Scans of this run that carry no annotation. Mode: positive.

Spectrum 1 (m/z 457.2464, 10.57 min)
(439.3583,100)
(398.0805,60)
(401.2473,43)
(309.3729,41)
(414.7854,31)
(440.4625,29)
(399.2486,29)
(307.3288,26)
(425.2878,26)
(370.4242,25)
(358.0805,25)
(438.1571,24)
(285.1586,24)
(316.8629,24)
(380.3719,20)
(346.9477,20)
(375.1570,18)
(133.1111,17)
(238.0022,15)
(313.1038,13)
(255.1920,13)
(377.3321,12)

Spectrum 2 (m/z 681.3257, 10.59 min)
(194.9750,100)
(663.4794,16)
(621.2394,12)
(531.2724,6)
(638.6513,5)
(495.6920,5)
(669.5150,4)
(623.3190,4)
(664.3019,4)
(637.1669,4)
(646.0282,4)
(396.4073,3)
(666.7101,3)
(672.0436,3)
(583.1819,3)

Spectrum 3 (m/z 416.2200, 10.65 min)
(399.2078,100)
(398.3509,53)
(401.1064,20)
(357.0855,18)
(375.1927,13)
(351.1352,11)
(371.3163,10)
(360.0229,10)
(328.2142,7)
(373.2403,7)
(281.1802,4)
(187.1765,4)
(229.1839,4)
(314.2103,4)
(353.1800,4)
(358.2311,4)
(344.0496,4)
(407.4141,3)
(342.2618,3)
(262.1856,3)

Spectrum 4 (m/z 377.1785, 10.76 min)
(321.1151,100)
(265.0521,69)
(264.0499,52)
(377.1776,39)
(320.1122,37)
(263.0464,14)
(319.1088,3)

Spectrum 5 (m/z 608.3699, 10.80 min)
(548.2908,100)
(591.2984,98)
(551.2595,71)
(550.3386,59)
(549.2852,58)
(553.3253,50)
(565.2781,40)
(570.3489,37)
(590.4438,27)
(572.1674,27)
(552.2278,23)
(573.3011,18)
(564.3383,17)
(592.1656,16)
(593.3094,15)
(528.3468,13)
(405.3642,12)
(271.2477,11)
(566.7221,10)
(521.2455,9)
(455.3446,8)
(507.3472,8)

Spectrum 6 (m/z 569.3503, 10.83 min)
(511.3633,100)
(560.5358,65)
(513.3465,64)
(551.4100,51)
(510.3792,36)
(509.2838,24)
(557.1035,18)
(525.2267,16)
(457.0633,13)
(455.1641,10)
(527.2289,10)
(552.3552,10)
(405.2959,9)
(381.2342,9)
(530.0391,9)
(512.1815,9)
(465.1409,7)
(318.7525,7)
(380.3793,7)
(299.2294,7)
(550.2321,7)
(273.7071,6)

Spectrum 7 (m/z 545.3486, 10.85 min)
(527.4032,100)
(526.3143,45)
(128.0802,33)
(528.4794,30)
(321.1821,28)
(481.9154,26)
(376.2720,25)
(418.1188,24)
(193.1368,24)
(313.2021,21)
(209.1099,20)
(199.0289,19)
(501.7117,15)
(444.1519,13)

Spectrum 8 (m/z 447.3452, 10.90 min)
(431.1270,100)
(391.2301,49)
(429.1596,24)
(319.3452,19)
(428.1046,14)
(415.3209,14)
(343.7741,13)
(247.2789,6)
(289.2675,5)

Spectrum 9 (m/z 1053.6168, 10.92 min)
(1053.6304,100)
(1035.5024,19)
(1021.5891,15)
(1012.2446,12)
(585.2807,10)
(1044.7257,8)
(1037.5046,8)
(567.3831,6)
(1023.5341,6)
(551.2551,5)
(931.3551,4)
(1029.7656,3)
(984.5294,3)
(1009.4352,3)
(564.9335,2)
(1010.4952,2)
(891.5743,2)
(748.9080,2)
(472.4282,1)
(1032.8639,1)
(775.4528,1)

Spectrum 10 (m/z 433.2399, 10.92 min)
(98.9842,100)
(210.9496,36)
(208.9528,24)
(377.1774,8)
(320.9185,7)
(322.9158,5)
(212.9460,4)

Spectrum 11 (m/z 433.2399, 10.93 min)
(377.1774,100)
(376.2089,31)
(320.8881,25)
(322.9192,16)
(318.9020,4)
(210.9767,3)

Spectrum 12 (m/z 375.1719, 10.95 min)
(319.1092,100)
(375.1718,55)
(263.0466,46)

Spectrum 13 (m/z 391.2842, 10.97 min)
(373.2059,100)
(279.1714,84)
(271.2830,71)
(295.1676,59)
(335.2213,49)
(374.0634,49)
(375.9928,47)
(348.1692,37)
(149.1363,31)
(347.2771,28)
(293.1699,22)
(381.2740,21)
(239.9691,19)
(195.1758,18)
(332.2812,16)
(203.9150,10)

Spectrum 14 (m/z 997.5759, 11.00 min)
(510.2870,100)
(511.2610,71)
(509.3798,63)
(979.6356,6)

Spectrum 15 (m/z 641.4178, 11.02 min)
(623.4020,100)
(585.4924,63)
(531.3284,36)
(609.3416,34)
(624.4471,32)
(607.2301,29)
(632.1484,28)
(597.3984,26)
(581.3575,25)
(556.3536,25)
(527.2561,24)
(510.3579,23)
(549.2631,21)
(501.1465,20)
(583.6030,17)
(553.2993,15)
(551.2744,15)
(595.4019,13)
(483.9269,12)
(567.2635,12)
(633.0209,12)
(223.1483,12)

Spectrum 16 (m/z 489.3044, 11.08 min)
(377.1775,100)
(376.1750,63)
(320.1119,18)
(321.1151,16)
(433.2402,13)
(375.1744,10)
(319.1086,6)
(432.2359,5)

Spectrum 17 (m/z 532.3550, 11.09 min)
(376.1748,100)
(375.1714,52)
(432.2368,30)
(320.1122,11)
(319.1083,10)
(431.2323,9)
(195.0022,7)
(488.3009,4)

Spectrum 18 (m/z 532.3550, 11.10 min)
(488.3029,100)
(432.2233,19)
(487.4322,13)
(431.2624,5)

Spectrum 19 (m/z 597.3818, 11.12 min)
(567.2887,100)
(509.3715,67)
(578.9697,65)
(451.1186,64)
(473.0154,61)
(304.9838,60)
(541.1586,53)
(381.2701,40)
(580.1343,38)
(311.8942,34)
(539.5853,34)
(351.9169,33)
(516.2621,32)
(505.2168,29)
(465.4617,28)
(313.1141,27)
(535.1632,26)
(131.8304,26)
(455.9743,23)
(441.1992,19)
(554.8598,17)
(328.9435,16)

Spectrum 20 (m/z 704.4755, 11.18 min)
(687.4844,100)
(686.4902,87)
(510.3529,73)
(660.3299,29)
(659.6530,27)
(545.4110,25)
(644.2501,25)
(547.3527,22)
(531.2890,22)
(606.3385,19)
(519.3915,16)
(646.3581,15)
(509.3007,14)
(669.4998,10)
(668.6086,9)
(309.2287,9)
(548.2390,8)
(579.5835,7)
(642.2117,7)
(532.3347,7)
(317.2332,7)
(675.4851,7)

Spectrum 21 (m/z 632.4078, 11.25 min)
(572.2809,100)
(614.3545,75)
(547.3120,38)
(589.3149,27)
(146.0843,21)
(615.4287,18)
(574.3986,12)
(550.4156,9)
(573.2647,9)
(571.3994,9)
(588.3918,6)
(597.4577,6)
(575.3783,6)
(450.3310,5)
(569.8579,5)
(557.1496,5)
(600.4531,4)
(473.2743,4)
(530.2773,4)
(487.3388,4)
(402.3319,4)
(423.2930,4)

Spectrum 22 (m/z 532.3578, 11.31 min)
(375.1715,100)
(431.2340,60)
(487.2964,16)
(319.1093,6)

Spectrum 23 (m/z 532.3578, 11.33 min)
(487.3095,100)
(431.2852,23)
(487.9762,3)

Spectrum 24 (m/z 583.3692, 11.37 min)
(525.2357,100)
(565.1930,21)
(548.1136,14)
(523.2104,12)
(566.2175,9)
(509.2680,8)
(575.0210,7)
(542.5071,7)
(571.3774,6)
(539.3600,5)
(437.3127,5)
(540.6877,5)
(541.3515,5)
(401.2381,4)
(527.4038,4)
(397.3684,4)
(551.7533,4)
(463.2145,3)
(340.2147,3)
(577.2181,3)
(377.1404,3)

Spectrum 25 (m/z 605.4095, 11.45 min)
(547.3541,100)
(546.3440,20)
(509.3577,9)
(545.5699,6)
(587.0537,5)
(265.2814,5)
(549.3047,4)

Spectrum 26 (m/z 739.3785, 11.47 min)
(545.3309,100)
(253.1215,24)
(721.3931,24)
(641.3445,16)
(722.4243,7)
(546.0585,6)
(681.4180,6)
(695.1801,6)
(531.3640,6)
(679.3385,6)
(654.3766,5)
(674.1582,3)

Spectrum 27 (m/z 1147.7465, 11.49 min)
(1105.5835,100)
(1129.9003,77)
(531.3917,58)
(1087.5203,44)
(1036.2620,42)
(1103.4968,37)
(1050.9032,31)
(758.3462,29)
(1018.8510,29)
(1116.2068,26)
(1122.2098,25)
(975.7388,24)
(1112.2034,23)
(1029.0188,22)
(1108.6694,21)
(1063.3586,21)
(1129.2175,18)
(510.8549,18)
(1017.3702,17)
(1104.4229,17)
(1039.3253,17)
(661.5114,16)

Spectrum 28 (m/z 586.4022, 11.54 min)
(569.2122,100)
(526.2391,87)
(527.3440,25)
(525.3584,24)
(487.3198,22)
(544.3347,9)
(550.3085,8)
(531.1725,7)
(547.5149,6)
(530.3004,6)
(551.3171,5)
(570.0859,5)
(542.2495,4)
(306.7474,4)
(548.5707,4)
(543.2206,4)
(545.3010,3)
(578.3078,3)
(528.4775,3)

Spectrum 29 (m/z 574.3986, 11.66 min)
(557.3340,100)
(487.3393,99)
(556.4827,62)
(530.5954,27)
(539.3680,17)
(566.3096,15)
(488.4679,15)
(514.2120,14)
(431.4238,12)
(516.3707,10)
(417.3810,10)
(486.1543,9)
(490.2050,9)
(448.4421,9)
(489.2838,9)
(534.2294,8)
(387.3944,8)
(389.3484,8)
(528.8629,8)
(412.2244,8)
(524.9000,8)
(326.3417,7)

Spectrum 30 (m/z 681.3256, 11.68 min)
(194.9696,100)
(663.4390,22)
(664.4829,13)
(621.4462,9)
(623.3947,6)
(547.3395,6)
(672.5259,4)
(637.1545,4)
(662.8337,3)
(622.2471,3)

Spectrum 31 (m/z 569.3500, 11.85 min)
(511.2842,100)
(510.2827,19)
(393.0869,18)
(121.0646,12)
(405.3145,11)
(375.1550,8)
(531.2348,6)
(337.0270,6)
(554.1532,6)
(415.1946,6)
(513.2216,5)
(339.8579,4)
(221.1192,4)
(258.2564,4)
(399.1819,4)
(160.0333,4)
(331.0217,4)
(467.6653,4)

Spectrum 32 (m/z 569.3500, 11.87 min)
(511.3691,100)
(513.3214,87)
(560.4760,85)
(551.4011,58)
(393.0634,48)
(510.3757,25)
(525.0812,18)
(449.1602,18)
(509.3578,18)
(552.4686,17)
(496.8846,13)
(495.3556,12)
(353.3049,11)
(554.4397,10)
(550.3699,10)
(557.2993,10)
(362.0883,9)
(499.4535,9)
(457.4162,9)
(523.2441,8)
(482.3006,8)
(514.2203,8)

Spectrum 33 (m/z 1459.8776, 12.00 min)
(1422.9482,100)
(1400.5858,28)
(1417.5674,26)
(1298.7509,23)
(1376.0729,17)
(1184.6711,17)
(1442.4796,16)
(1407.6101,15)
(950.6440,14)
(1403.8383,13)
(1238.0732,13)
(1443.3259,12)
(1446.1809,11)
(1204.0604,10)
(1134.6362,10)
(973.5898,10)
(923.4995,9)
(387.6725,9)
(1401.2711,9)
(888.4758,9)
(1456.3306,9)
(1380.7958,8)

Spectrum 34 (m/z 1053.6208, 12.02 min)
(990.5645,100)
(1035.5441,97)
(995.8761,92)
(1037.0857,71)
(683.1824,68)
(968.8119,63)
(980.7343,59)
(757.3956,43)
(349.3543,37)
(992.6781,31)
(1040.2482,31)
(492.4027,30)
(533.9507,29)
(545.2983,28)
(1005.5691,26)
(585.3695,25)
(583.2578,23)
(413.8804,22)
(627.1121,19)
(406.3045,18)
(570.2150,15)
(651.3422,13)

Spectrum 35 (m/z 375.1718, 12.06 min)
(319.1089,100)
(375.1715,54)
(263.0464,44)

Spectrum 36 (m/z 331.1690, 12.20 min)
(253.2048,100)
(275.1356,57)
(313.2950,51)
(215.2297,50)
(295.2501,50)
(309.6941,34)
(108.0562,34)
(285.3320,32)
(203.1904,30)
(271.2430,27)
(199.1687,26)
(274.2102,24)
(211.1052,19)
(83.0986,19)
(312.3183,18)
(254.2036,18)
(231.1451,17)
(107.0388,13)
(175.0487,11)
(148.1024,9)

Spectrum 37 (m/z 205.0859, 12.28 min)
(149.0657,100)
(163.9400,21)
(187.9729,18)
(134.1176,15)
(177.1439,14)
(187.0275,12)
(161.0819,12)
(162.0877,9)
(201.2079,8)
(135.0346,6)
(198.1727,6)
(123.0810,4)
(160.0833,4)
(178.0848,4)
(194.8029,3)

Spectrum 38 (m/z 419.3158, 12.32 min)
(275.0902,100)
(127.0810,47)
(293.1729,34)
(401.2244,16)
(149.0110,12)
(402.1516,10)
(85.1009,9)
(376.0852,5)
(383.4038,4)
(363.3367,4)
(361.2090,4)
(301.0869,3)
(377.2219,3)

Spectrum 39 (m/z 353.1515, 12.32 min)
(353.1503,100)
(233.0934,10)
(105.0335,5)
(330.9193,5)
(131.0490,2)
(130.0858,1)
(305.0274,1)
(221.7958,1)
(159.9169,1)
(211.2140,1)
(106.9822,1)
(287.0517,1)
(285.3537,1)
(245.0251,1)
(104.0792,1)
(340.1286,1)
(138.9909,1)

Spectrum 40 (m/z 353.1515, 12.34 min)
(233.1625,100)
(335.2910,63)
(297.1900,22)
(293.1099,17)
(307.1485,16)
(311.2900,15)
(282.3076,14)
(275.1718,13)
(317.2272,13)
(279.1249,12)
(295.1589,12)
(219.0454,10)
(268.0360,8)
(336.0847,8)
(334.6632,7)
(265.1161,7)
(207.1122,7)
(209.1944,6)
(223.0280,6)
(296.3561,6)
(318.2073,6)
(253.1715,6)

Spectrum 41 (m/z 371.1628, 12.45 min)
(259.1389,100)
(355.0634,99)
(371.1613,46)
(241.1258,32)
(147.0260,21)
(129.0003,20)
(353.1823,14)
(328.9951,7)
(268.3004,7)
(111.1210,3)
(311.1031,3)

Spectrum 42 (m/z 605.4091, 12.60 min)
(547.4470,100)
(546.5308,20)
(587.3732,19)
(545.0532,14)
(363.3646,10)
(588.3975,8)
(265.2571,7)
(531.5740,6)
(561.3176,5)
(289.2637,4)
(596.7466,4)
(509.4420,4)
(574.8090,3)
(423.0805,3)
(548.0836,3)

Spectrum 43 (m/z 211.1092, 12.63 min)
(193.1859,100)
(165.1343,26)
(169.0692,23)
(151.0522,14)
(155.1309,13)
(175.1024,11)
(137.0342,10)
(183.1436,8)
(147.0077,6)
(99.0119,5)
(166.0254,5)
(123.1158,5)
(109.1175,4)
(71.0496,4)

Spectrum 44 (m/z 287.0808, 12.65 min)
(176.9922,100)
(269.2051,26)
(231.2563,5)
(245.1175,5)
(227.1608,4)
(270.1290,3)
(229.0039,3)

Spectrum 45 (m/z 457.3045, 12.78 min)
(156.1380,100)
(157.1416,62)
(372.1654,10)
(311.2584,9)
(146.9824,6)
(98.0968,6)
(284.1976,5)
(249.2475,5)
(444.4218,4)
(237.7368,4)
(99.0154,4)
(92.0485,4)
(134.8228,4)
(191.1069,4)
(169.9879,3)

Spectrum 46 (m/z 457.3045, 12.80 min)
(399.1570,100)
(439.3142,58)
(156.0117,46)
(157.1256,33)
(448.4296,28)
(396.9778,24)
(372.0897,18)
(325.3400,17)
(440.1355,13)
(401.0269,11)
(368.9341,10)
(383.1705,10)
(411.3633,10)
(337.2601,9)
(375.3163,9)
(413.1843,8)
(414.0826,8)
(400.1259,7)
(327.3116,7)
(384.0559,6)
(341.1109,5)
(263.2480,5)

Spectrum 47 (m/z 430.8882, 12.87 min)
(320.8973,100)
(318.8927,53)
(375.1203,35)
(208.8638,9)
(210.9409,6)
(413.0784,4)
(311.3213,3)

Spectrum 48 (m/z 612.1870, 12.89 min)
(595.1351,100)
(357.0467,16)
(355.0867,13)
(356.0618,8)

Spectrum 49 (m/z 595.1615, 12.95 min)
(539.0969,100)
(335.2385,45)
(415.2456,36)
(565.2644,33)
(279.0327,16)
(271.2183,15)
(577.4019,12)
(482.9847,12)
(566.2131,9)
(539.9656,8)
(389.0950,7)
(457.4800,6)
(510.1544,6)
(535.0599,5)
(215.1635,5)
(509.0779,4)
(578.3804,4)
(586.6730,3)
(283.0745,3)

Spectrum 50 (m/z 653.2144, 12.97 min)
(635.2568,100)
(636.4598,32)
(597.2939,27)
(593.2518,24)
(608.8947,22)
(555.2883,21)
(546.8982,21)
(644.5339,17)
(568.1885,16)
(527.2709,13)
(617.3832,12)
(533.2585,12)
(594.3445,10)
(560.3038,10)
(550.1404,9)
(481.3983,9)
(468.0143,8)
(627.1738,8)
(595.1370,7)
(625.4502,7)
(461.3922,7)
(256.9934,7)

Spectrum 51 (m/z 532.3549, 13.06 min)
(487.2837,100)
(515.3207,31)
(431.2387,24)

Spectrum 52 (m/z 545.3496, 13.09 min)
(527.6998,100)
(528.4180,30)
(485.3284,26)
(510.3734,19)
(459.9625,13)
(501.9838,11)
(404.9503,8)
(474.8243,8)
(184.0553,8)
(319.1407,8)
(509.2369,8)
(334.3023,8)
(469.0267,7)
(345.1075,7)
(472.0899,6)
(487.2784,6)
(536.5967,6)
(369.3072,6)
(125.9129,6)
(490.6566,5)
(280.1420,5)
(441.8203,4)

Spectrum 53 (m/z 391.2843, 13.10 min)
(279.0981,100)
(148.9777,88)
(113.0839,34)
(261.0719,31)
(167.0187,15)
(373.2788,5)

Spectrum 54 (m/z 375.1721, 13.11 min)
(319.1089,100)
(375.1714,55)
(263.0464,47)

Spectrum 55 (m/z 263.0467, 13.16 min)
(245.1678,100)
(205.1526,7)
(121.0252,6)
(207.2635,5)
(246.1508,4)
(105.0611,4)
(163.1571,4)
(203.2445,4)
(165.0759,3)
(217.1009,3)

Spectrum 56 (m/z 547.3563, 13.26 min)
(530.3848,100)
(487.3021,36)
(529.1809,22)
(538.4761,15)
(488.3175,4)
(515.1954,3)
(462.1660,3)

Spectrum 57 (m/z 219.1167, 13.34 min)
(91.1266,100)
(141.0362,85)
(201.1924,28)
(135.1199,18)
(145.0104,16)
(89.0330,15)
(163.1308,14)
(175.1871,10)
(159.0110,8)
(149.1076,7)
(107.1056,5)

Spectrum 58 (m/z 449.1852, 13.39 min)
(393.1281,100)
(383.0987,44)
(435.2531,42)
(407.4379,33)
(369.3252,18)
(401.6893,17)
(103.9767,13)

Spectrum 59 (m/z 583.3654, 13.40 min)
(543.2534,100)
(97.0760,63)
(525.2480,52)
(561.2645,18)
(473.1483,11)
(113.8932,5)
(409.2494,5)
(493.0987,5)
(479.4214,5)
(168.0113,5)
(336.3221,4)
(111.8400,4)
(445.6898,4)

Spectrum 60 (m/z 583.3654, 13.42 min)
(525.3367,100)
(555.9598,19)
(451.3404,9)
(547.4266,8)
(563.5399,7)
(565.1397,7)
(566.5331,7)
(268.1313,6)
(528.2738,5)
(543.2625,5)
(468.2689,5)
(522.3862,5)
(371.2257,5)
(509.3128,5)
(312.1491,4)
(537.4808,3)
(183.9999,3)
(539.0862,3)

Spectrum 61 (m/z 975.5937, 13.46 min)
(488.3105,100)
(487.2896,63)
(489.2952,60)
(376.1322,54)
(375.1300,51)
(432.2183,50)
(431.2605,33)
(433.2236,20)
(377.1257,18)
(319.0789,9)
(320.1543,7)
(263.0042,6)

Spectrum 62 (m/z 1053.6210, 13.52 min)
(683.2073,100)
(941.6530,90)
(585.0557,62)
(887.5792,52)
(548.7764,46)
(1026.4368,36)
(401.8035,23)
(668.2928,20)
(838.2676,18)

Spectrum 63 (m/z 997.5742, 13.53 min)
(510.2814,100)
(511.2843,49)
(509.2784,47)
(375.1530,5)

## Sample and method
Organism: Homo sapiens
Instrument: LTQ Orbitrap Velos
Study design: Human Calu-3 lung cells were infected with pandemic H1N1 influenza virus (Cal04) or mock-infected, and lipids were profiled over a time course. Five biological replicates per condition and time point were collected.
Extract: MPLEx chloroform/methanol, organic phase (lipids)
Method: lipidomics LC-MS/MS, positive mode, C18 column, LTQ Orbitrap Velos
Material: cultured lung cells, lipid extract
Strain: Calu-3
Time: 24 h
Treatment: pandemic H1N1 influenza virus (Cal04)
Title: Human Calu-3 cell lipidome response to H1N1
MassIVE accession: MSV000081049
